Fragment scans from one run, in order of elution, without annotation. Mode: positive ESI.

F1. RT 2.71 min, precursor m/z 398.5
MAIN PEAKS (>20%) at m/z 155.1; 354.7; 127.1; 253.1; 195.1; 126.1; 129.1; 271.9; 296.1; 366.2; 244.1; 299.7; 318.1; 341.5; 351.4; 198.1; 302.9; 339.0; 293.5; 120.1; 302.2; 345.9.

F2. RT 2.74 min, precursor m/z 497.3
MAIN PEAKS (>20%) at m/z 155.1; 497.3; 127.1; 244.1; 420.2; 252.1; 468.7; 418.7; 331.7; 126.1.
OTHER PEAKS (<20%) at m/z 420.7; 469.3; 458.7; 225.2; 297.2; 411.2; 333.1; 454.0; 455.4; 314.1; 495.8; 254.2.

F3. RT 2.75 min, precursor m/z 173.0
MAIN PEAKS (>20%) at m/z 139.0; 157.0; 116.9; 135.0; 132.0; 134.9; 153.0; 143.0; 127.9; 125.5; 125.0; 98.0; 116.0; 134.5; 137.9; 150.0; 107.0; 126.0; 131.5; 136.9; 134.0.
OTHER PEAKS (<20%) at m/z 150.0.

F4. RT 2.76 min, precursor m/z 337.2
MAIN PEAKS (>20%) at m/z 127.1; 319.6; 129.1; 246.7; 269.9; 299.9; 193.1; 294.9; 312.9; 258.9; 260.6; 245.1; 247.5; 306.6; 292.9; 328.7; 232.6; 283.9; 278.9; 299.6; 286.1; 306.4.

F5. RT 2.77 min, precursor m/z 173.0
MAIN PEAKS (>20%) at m/z 157.0; 139.0; 134.9; 150.0; 134.5; 134.0; 136.9; 143.0; 163.9; 98.5; 116.9; 146.0; 120.9; 125.0; 135.0; 140.3; 161.9; 120.3.
OTHER PEAKS (<20%) at m/z 153.0; 128.9; 159.0; 117.9.

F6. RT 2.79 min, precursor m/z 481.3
MAIN PEAKS (>20%) at m/z 127.1; 155.1; 229.2; 244.1; 294.1; 252.1; 339.2; 312.7; 367.2; 118.1.
OTHER PEAKS (<20%) at m/z 430.2; 311.2; 417.2; 371.4; 446.3; 448.9; 458.2; 474.3; 357.9; 435.9; 352.8; 350.5.

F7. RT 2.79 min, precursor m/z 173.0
MAIN PEAKS (>20%) at m/z 139.0; 107.0; 116.0; 157.0; 125.0; 132.0; 153.0; 134.5; 134.0; 143.0; 153.9; 164.0; 117.0; 141.0; 134.0; 134.9; 152.0; 152.6; 120.9; 140.1; 75.6; 168.9.

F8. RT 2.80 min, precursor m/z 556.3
MAIN PEAKS (>20%) at m/z 409.2; 155.1; 244.1; 235.1; 554.3; 486.8; 540.3; 556.3; 526.3; 530.3; 553.8; 454.6; 538.2; 224.1; 225.1; 311.4; 332.1; 549.2; 361.2; 434.7; 473.5; 526.3.

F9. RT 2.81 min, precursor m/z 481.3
MAIN PEAKS (>20%) at m/z 155.1; 127.1; 226.1; 229.2; 367.2; 157.1; 362.9; 391.5; 417.2; 346.7; 320.2; 369.2; 380.2; 391.2; 455.7; 311.2; 462.8; 129.1; 312.7; 394.7; 445.2; 140.1.

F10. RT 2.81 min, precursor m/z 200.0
MAIN PEAKS (>20%) at m/z 177.0; 122.9; 141.0; 159.0; 175.0; 157.0; 151.0; 169.0; 158.0; 153.0; 123.9.
OTHER PEAKS (<20%) at m/z 157.0; 170.9; 121.0; 193.0; 116.9; 119.9; 178.0; 170.0; 113.9; 134.9; 139.0.

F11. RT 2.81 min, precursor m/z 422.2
MAIN PEAKS (>20%) at m/z 127.1; 155.1; 320.9; 129.1; 384.2; 262.1; 192.1; 257.7; 331.2; 336.6; 205.6; 327.4; 344.9; 398.2; 245.8; 323.2; 394.2; 357.2; 398.2; 288.2; 295.2; 256.2.

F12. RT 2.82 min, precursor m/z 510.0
MAIN PEAKS (>20%) at m/z 388.9; 366.2; 444.2; 409.6; 283.2; 370.9; 384.6; 487.2; 390.9; 255.2; 312.7; 401.6; 490.2; 207.1; 431.2; 351.8; 159.1; 198.1; 379.5; 468.9; 494.6; 382.8.

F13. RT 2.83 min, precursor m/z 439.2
MAIN PEAKS (>20%) at m/z 354.2; 143.1; 331.7; 171.1; 354.7; 155.1; 215.1; 424.2; 385.2; 136.1; 312.2; 339.9; 358.1; 307.4; 374.2; 305.1; 362.5; 393.7; 409.2; 347.7; 349.0; 325.7.

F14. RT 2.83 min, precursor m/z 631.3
MAIN PEAKS (>20%) at m/z 623.4; 361.2; 127.1; 155.1; 515.3; 347.2; 536.6; 497.3; 492.7; 252.1; 504.6; 508.5; 596.3; 536.9; 287.7; 297.7; 625.3; 360.7; 375.2; 507.2; 620.3; 244.1.

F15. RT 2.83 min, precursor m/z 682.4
MAIN PEAKS (>20%) at m/z 185.1; 155.1; 157.1; 682.3; 244.1; 415.2; 252.1; 282.2; 631.6; 680.7; 576.1; 458.3; 537.8; 586.7; 555.8; 127.1; 310.2; 446.2; 488.8; 360.2; 437.7; 539.8.

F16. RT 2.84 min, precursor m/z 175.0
MAIN PEAKS (>20%) at m/z 175.0; 141.0; 139.0; 157.0; 107.0; 158.0; 116.9; 134.9; 118.9; 99.0; 135.0; 123.0; 164.0; 169.0; 116.0; 159.0; 110.0; 119.4; 120.9; 134.0.
OTHER PEAKS (<20%) at m/z 98.0; 137.0.

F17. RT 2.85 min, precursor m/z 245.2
MAIN PEAKS (>20%) at m/z 200.9; 185.9; 222.9; 134.9; 178.4; 230.9; 163.9; 222.4; 135.9; 212.9; 162.0; 155.9; 239.9; 240.4; 104.1; 171.4; 207.0; 176.9; 178.0; 209.9; 161.0; 239.4.

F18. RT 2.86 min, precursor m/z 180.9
MAIN PEAKS (>20%) at m/z 134.9; 102.0; 116.9; 139.0; 177.0; 108.1; 116.9; 122.0; 129.0; 98.0; 141.0; 123.0; 153.0; 162.0; 165.0; 117.9; 119.0; 101.0; 157.9; 151.0; 126.0; 138.0.

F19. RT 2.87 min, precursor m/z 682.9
MAIN PEAKS (>20%) at m/z 155.1; 127.1; 447.0; 620.6; 583.7; 487.0; 126.1; 331.7; 636.3; 682.8; 536.3; 630.0; 680.8; 499.5; 538.8; 577.7; 629.7; 554.9; 655.4; 156.1; 554.1; 575.1.

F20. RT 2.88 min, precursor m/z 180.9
MAIN PEAKS (>20%) at m/z 177.0; 134.9; 116.9; 139.0; 153.0; 157.0; 122.9; 135.9; 112.9; 175.0; 178.9; 141.0; 99.9; 142.0; 128.9; 149.1; 159.0; 160.9; 152.6; 156.9; 111.0; 151.0.

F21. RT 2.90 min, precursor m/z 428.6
MAIN PEAKS (>20%) at m/z 136.1; 129.1; 366.9; 230.2; 283.1; 116.1; 244.1; 389.3; 415.2; 346.7; 182.1; 356.9; 376.3; 307.2; 312.2; 312.3; 373.9; 174.1; 224.6; 312.7; 252.9; 370.2.

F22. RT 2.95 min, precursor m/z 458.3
MAIN PEAKS (>20%) at m/z 215.1; 364.1; 414.9; 351.1; 388.3; 216.1; 320.4; 245.1; 370.9; 312.7; 381.2; 370.3; 358.9.
OTHER PEAKS (<20%) at m/z 407.0; 429.2; 294.9; 302.0; 278.7; 367.8; 394.2; 425.3; 329.1.

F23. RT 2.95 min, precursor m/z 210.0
MAIN PEAKS (>20%) at m/z 125.0; 89.0; 116.0; 141.0; 177.0; 134.0; 134.9; 143.0; 123.0; 98.0; 148.0; 195.9; 135.0; 153.0; 107.5; 155.0; 132.9; 134.5; 175.5; 171.0; 156.0; 146.0.

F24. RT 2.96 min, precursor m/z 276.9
MAIN PEAKS (>20%) at m/z 134.9; 213.4; 223.9; 238.0; 161.0; 131.1; 169.1; 121.1; 171.0; 201.4; 203.9; 206.6; 213.0; 219.9; 152.9; 192.0; 224.9; 167.9; 133.0; 158.9; 195.6; 261.0.

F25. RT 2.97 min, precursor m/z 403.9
MAIN PEAKS (>20%) at m/z 129.1; 350.2; 237.1; 212.1; 371.2; 153.1; 356.1; 201.1; 380.2; 166.1; 238.1; 171.1; 268.6; 339.0; 142.1; 312.4; 272.0; 358.5; 240.1; 264.7; 304.4; 251.7.

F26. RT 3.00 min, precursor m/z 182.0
MAIN PEAKS (>20%) at m/z 116.9; 101.9; 134.9; 141.0; 139.0; 134.0; 125.0; 175.0; 98.0; 107.0; 143.0; 121.0; 163.0; 138.9; 177.0; 100.9; 147.0; 122.0; 159.0; 116.0; 164.0; 135.9.

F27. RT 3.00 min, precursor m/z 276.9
MAIN PEAKS (>20%) at m/z 180.9; 194.9; 162.9; 195.9; 214.9; 227.3; 208.9; 213.9; 206.4; 185.9; 220.9; 136.1; 186.9; 199.0; 209.1; 221.9; 223.4; 227.1; 240.4; 228.9; 151.1; 240.9.

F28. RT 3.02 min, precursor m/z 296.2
MAIN PEAKS (>20%) at m/z 278.9; 262.9; 226.9; 212.9; 239.1; 278.1; 290.6; 226.4; 292.1; 234.0; 253.1; 224.9; 286.1; 226.9; 233.9; 238.0; 255.4; 144.0; 239.9; 252.9; 267.0; 282.6.

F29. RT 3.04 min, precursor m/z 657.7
MAIN PEAKS (>20%) at m/z 657.7; 524.3; 571.6; 374.0; 532.8; 564.4; 423.7; 163.0; 341.2; 417.2; 274.2; 138.1; 305.8; 334.2; 421.9; 612.3; 655.7; 451.2; 561.3; 162.1; 226.1; 349.7.

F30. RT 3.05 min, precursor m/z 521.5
MAIN PEAKS (>20%) at m/z 451.5; 442.5; 388.9; 426.2; 348.5; 410.1; 481.5; 395.5; 518.7; 200.2; 230.1; 386.5; 390.4; 456.8; 301.9; 489.5; 418.8; 338.2; 409.1; 444.0; 387.8; 489.3.

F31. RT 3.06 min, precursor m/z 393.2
MAIN PEAKS (>20%) at m/z 393.2; 149.0.
OTHER PEAKS (<20%) at m/z 110.1; 294.9; 276.9; 274.9; 120.1; 366.9; 393.3; 272.2; 117.1; 280.9; 326.2; 207.1; 278.6; 147.1; 281.6; 359.9; 362.8; 195.1; 308.9; 259.5.

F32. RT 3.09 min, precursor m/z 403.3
MAIN PEAKS (>20%) at m/z 173.1; 329.9; 201.1; 308.2; 350.9; 207.6; 120.1; 203.1; 274.9; 191.6; 244.1; 199.2; 233.1; 279.9; 313.2; 273.1.
OTHER PEAKS (<20%) at m/z 223.1; 159.1; 168.1; 267.0; 319.2; 342.9.

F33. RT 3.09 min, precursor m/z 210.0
MAIN PEAKS (>20%) at m/z 134.0; 141.0; 125.0; 177.0; 122.9; 107.0; 143.0; 98.0; 159.0; 89.0; 136.9; 194.9; 137.5; 120.9; 139.0; 182.9; 157.0; 134.5; 151.0; 162.0; 176.9; 116.0.

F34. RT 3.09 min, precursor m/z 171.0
MAIN PEAKS (>20%) at m/z 116.9; 134.9; 153.0; 89.0; 107.0; 125.0; 132.0; 134.1; 137.0; 102.0; 159.9; 150.0; 136.9; 136.2.
OTHER PEAKS (<20%) at m/z 153.0; 155.0; 100.9; 159.8.

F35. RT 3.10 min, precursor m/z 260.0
MAIN PEAKS (>20%) at m/z 218.9; 236.9; 200.9; 260.0; 212.9; 144.0; 173.9; 202.9; 134.5; 195.0; 198.0; 220.0; 196.4; 241.6; 181.1; 255.0.
OTHER PEAKS (<20%) at m/z 120.0; 239.9; 141.1; 212.0; 234.9; 116.0.

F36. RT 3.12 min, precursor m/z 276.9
MAIN PEAKS (>20%) at m/z 162.9; 120.1; 230.9; 194.9; 212.9; 193.9; 180.9; 134.9; 161.0; 247.4; 191.8; 253.9; 266.5; 248.9; 253.4; 235.0; 154.0; 184.9; 213.4; 135.9; 208.9; 198.9.

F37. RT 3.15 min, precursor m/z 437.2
MAIN PEAKS (>20%) at m/z 437.2.
OTHER PEAKS (<20%) at m/z 110.1; 356.6; 244.9; 310.2; 340.8; 91.1; 307.1; 363.2; 289.8; 291.0; 329.2; 412.8; 111.1; 358.8; 264.1; 323.2; 129.1; 275.4; 313.5; 348.1; 130.1.

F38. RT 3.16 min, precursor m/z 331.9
MAIN PEAKS (>20%) at m/z 299.9; 290.9; 136.1; 264.4; 320.2; 249.9; 252.9; 241.9; 245.6; 288.0; 170.1; 282.9; 252.9; 277.5; 210.2; 275.4; 275.9; 209.1; 283.9; 192.9; 204.1; 263.1.

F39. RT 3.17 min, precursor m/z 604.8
MAIN PEAKS (>20%) at m/z 604.8; 340.7; 484.8; 429.2; 554.3; 357.9; 471.7; 491.3; 493.8; 469.1; 601.8; 300.2; 454.2; 458.8; 443.2; 466.6; 601.8; 476.8; 602.3; 297.2; 581.8; 110.1.

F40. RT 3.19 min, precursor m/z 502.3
MAIN PEAKS (>20%) at m/z 201.1; 143.1; 243.1; 364.9; 215.1; 102.1; 404.9; 406.2; 360.4; 202.1; 387.7; 171.1; 380.5; 301.2; 452.8; 222.1; 385.0; 327.9; 333.6; 248.7; 364.5; 399.8.

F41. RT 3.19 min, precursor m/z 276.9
MAIN PEAKS (>20%) at m/z 120.1; 180.9; 237.0; 213.0; 213.9; 113.0; 153.0; 228.4; 144.9; 157.0; 186.4; 116.9; 179.0; 200.9; 203.9; 244.4; 135.9; 154.9; 192.9; 239.9; 249.4.
OTHER PEAKS (<20%) at m/z 192.1.

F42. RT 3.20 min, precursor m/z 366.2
MAIN PEAKS (>20%) at m/z 217.1; 173.1; 129.1; 159.1; 345.2.
OTHER PEAKS (<20%) at m/z 315.2; 218.1; 300.9; 120.1; 170.1; 201.1; 120.1; 187.5; 245.1; 227.2; 255.4; 272.9; 252.6; 254.1; 289.9; 299.2; 270.9.

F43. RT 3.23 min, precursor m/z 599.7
MAIN PEAKS (>20%) at m/z 599.7; 464.6; 245.1; 473.9; 397.9.
OTHER PEAKS (<20%) at m/z 211.2; 455.0; 551.8; 581.7; 215.1; 540.3; 217.1; 440.3; 340.2; 424.4; 492.2; 228.1; 267.1; 345.7; 365.6; 444.9; 573.8.

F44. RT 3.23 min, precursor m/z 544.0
MAIN PEAKS (>20%) at m/z 507.5; 205.1; 498.5; 189.1; 451.5; 188.1; 159.1; 499.0; 442.6; 339.5; 405.9; 215.1; 489.5; 386.5; 476.2; 521.3; 396.5; 377.9; 392.1; 368.9.
OTHER PEAKS (<20%) at m/z 442.5; 452.5.

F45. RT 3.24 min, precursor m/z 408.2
MAIN PEAKS (>20%) at m/z 188.1; 255.1; 159.1; 331.7; 270.7; 160.1; 333.9; 357.2; 366.2; 386.2; 388.9; 277.8; 320.2; 376.2; 132.1; 304.1; 349.1; 286.7; 184.1; 310.8; 341.2; 298.6.

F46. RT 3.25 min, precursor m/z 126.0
MAIN PEAKS (>20%) at m/z 98.0.

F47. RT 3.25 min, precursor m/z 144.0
MAIN PEAKS (>20%) at m/z 134.0; 99.0; 139.0; 107.0; 138.0; 116.9; 89.0; 98.0; 132.0; 104.0; 120.9; 101.9; 101.0.
OTHER PEAKS (<20%) at m/z 120.1.

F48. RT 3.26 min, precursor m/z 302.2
MAIN PEAKS (>20%) at m/z 262.9; 227.9; 248.9; 263.9; 175.1; 112.1; 268.9; 251.5; 261.0; 230.9; 224.9; 261.4; 169.1; 231.9; 243.4; 252.0; 275.4; 199.5; 216.1; 242.1; 286.2; 222.9.

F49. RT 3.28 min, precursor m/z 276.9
MAIN PEAKS (>20%) at m/z 233.9; 152.9; 237.0; 244.9; 120.1; 162.9; 240.0; 123.5; 175.5; 98.0; 240.9; 254.4; 99.0; 216.9; 250.1; 181.6; 224.9; 193.7; 234.9; 154.0; 208.0; 155.9.

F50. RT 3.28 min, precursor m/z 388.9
MAIN PEAKS (>20%) at m/z 110.1; 129.1; 300.9; 334.9; 290.9; 289.6; 273.1; 372.6; 330.9; 271.9; 332.3; 148.0; 262.1; 362.9; 314.9; 271.4; 282.4; 295.6; 245.9; 327.9; 259.1; 296.8.

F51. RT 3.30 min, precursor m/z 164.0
MAIN PEAKS (>20%) at m/z 107.0; 134.0; 89.0; 139.0; 98.0; 134.9; 116.0; 125.0; 118.9; 144.0; 134.5; 164.0; 143.0; 125.5; 157.0; 141.0; 146.1.
OTHER PEAKS (<20%) at m/z 105.0; 135.8; 106.0; 105.9; 98.0.

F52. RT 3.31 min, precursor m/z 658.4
MAIN PEAKS (>20%) at m/z 279.1; 658.4; 551.8; 145.1; 435.3; 556.0; 377.7; 136.1; 465.3; 516.2; 448.7; 283.2; 483.6; 496.2; 547.8; 435.8; 514.8; 643.3; 130.0; 502.3; 537.0; 648.9.

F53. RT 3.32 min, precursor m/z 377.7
MAIN PEAKS (>20%) at m/z 276.9; 312.9; 294.9; 276.6; 237.0; 321.1; 263.1; 292.9; 304.6; 291.4; 319.2; 248.1; 298.1; 296.6; 318.1; 374.9; 366.5; 205.6; 295.3; 345.4; 375.9; 293.1.

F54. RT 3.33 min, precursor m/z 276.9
MAIN PEAKS (>20%) at m/z 134.9; 196.9; 235.0; 161.0; 181.0; 212.9; 185.9; 155.9; 221.4; 253.9; 234.4; 120.1; 204.5; 203.7; 225.0; 228.9; 168.5; 176.9; 158.9; 194.9; 178.4; 199.0.

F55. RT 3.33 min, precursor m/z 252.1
MAIN PEAKS (>20%) at m/z 234.9; 230.9; 236.9; 216.9; 207.0; 201.4; 175.1; 99.0; 234.4; 186.6; 173.5; 178.6; 202.9; 201.9; 231.9; 156.0; 199.9; 239.6; 111.0; 201.0; 211.1; 227.0.

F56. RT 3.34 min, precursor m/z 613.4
MAIN PEAKS (>20%) at m/z 187.1; 213.2; 326.2; 215.1; 185.2; 288.2; 427.3.
OTHER PEAKS (<20%) at m/z 234.1; 147.1; 314.2; 130.1; 383.2; 173.1; 327.3; 308.3; 214.2; 409.3; 217.1; 315.2; 298.2; 342.2; 129.1.

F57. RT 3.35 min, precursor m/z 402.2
MAIN PEAKS (>20%) at m/z 173.1; 185.1; 302.2; 254.2; 195.1; 361.5; 402.2; 302.7; 384.2; 201.1; 237.1; 174.1.
OTHER PEAKS (<20%) at m/z 201.6; 239.1; 307.5; 235.6; 359.0; 320.9; 115.1; 314.2; 383.4; 313.3.

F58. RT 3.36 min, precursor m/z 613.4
MAIN PEAKS (>20%) at m/z 187.1; 213.2; 427.3; 326.2; 288.2; 215.1; 185.2; 234.1; 315.2; 159.1; 217.1; 199.1; 173.1; 129.1; 289.2; 381.3; 160.1.
OTHER PEAKS (<20%) at m/z 216.1; 595.4; 428.3; 440.3; 327.3.

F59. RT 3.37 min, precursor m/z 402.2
MAIN PEAKS (>20%) at m/z 173.1; 200.2; 199.2; 227.2; 270.6; 201.1; 332.7; 372.2; 175.1; 387.2; 335.4; 370.8; 327.7; 251.9.
OTHER PEAKS (<20%) at m/z 341.1; 136.1; 302.2; 338.4; 341.4; 187.6; 331.4; 114.1.

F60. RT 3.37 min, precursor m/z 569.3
MAIN PEAKS (>20%) at m/z 569.3; 518.1; 317.6; 430.8; 442.8; 121.1; 226.2; 442.5; 427.6; 443.1; 483.4.
OTHER PEAKS (<20%) at m/z 337.2; 343.9; 143.1; 127.1; 371.2; 433.6; 473.8; 147.1; 199.1; 362.2; 342.3.

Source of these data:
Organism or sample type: Homo sapiens
MS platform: maXis
Study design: Mucus samples from cystic fibrosis patients (paired lung and sinus), non-CF sinusitis patients and healthy controls were profiled by LC-MS/MS. The design allows comparing sample site (lung vs sinus) within patients.
Preparation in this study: Mucus samples analysed by UPLC-MS/MS on a maXis QTOF instrument.
This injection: material: lung mucus (sputum)
Data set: CF sinusitis samples
